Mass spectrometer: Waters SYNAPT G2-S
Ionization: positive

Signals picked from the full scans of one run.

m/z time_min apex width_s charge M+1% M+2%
1045.586 9.58 6.8e3 60 - - -
617.330 9.58 6.4e3 57 1 40 -
402.956 9.58 5.8e3 57 - - -
355.282 9.58 4.4e3 58 - - -
529.278 9.58 4.2e3 51 - - -
897.459 9.58 4.1e3 31 - - -
363.976 9.58 4.0e3 62 - - -
649.350 9.58 3.8e3 62 - - -
693.341 9.58 3.6e3 31 - - -
360.978 9.60 2.2e5 64 1 12 -
848.515 9.60 1.9e4 68 - - -
677.366 9.60 1.4e4 60 - - -
449.361 9.60 1.1e4 3 - - -
568.336 9.60 1.0e4 59 - - -
793.434 9.60 7.9e3 56 - - -
229.142 9.60 7.3e3 55 - - -
677.480 9.60 5.8e3 52 - - -
551.355 9.60 5.6e3 50 - - -
793.551 9.60 5.1e3 8 - - -
929.481 9.60 4.7e3 57 1 65 -
502.378 9.60 4.0e3 61 - - -
515.865 9.60 3.9e3 26 - - -
657.403 9.60 3.8e3 57 - - -
556.283 9.60 3.7e3 15 - - -
485.252 9.60 3.4e3 31 - - -
782.395 9.60 3.3e3 37 - - -
421.233 9.62 1.0e4 49 1 23 -
898.500 9.62 9.1e3 58 - - -
722.395 9.62 7.7e3 59 - - -
611.856 9.62 5.8e3 62 2 117 -
1084.657 9.62 5.6e3 63 - - -
515.799 9.62 5.1e3 68 - - -
124.087 9.62 5.1e3 57 - - -
578.296 9.62 4.9e3 33 2 58 -
655.031 9.63 8.5e4 63 1 30 -
359.983 9.63 4.6e4 64 - - -
659.025 9.63 2.0e4 63 - - -
699.006 9.63 1.7e4 66 1 25 -
892.541 9.63 1.7e4 72 - - -
766.421 9.63 8.3e3 61 - - -
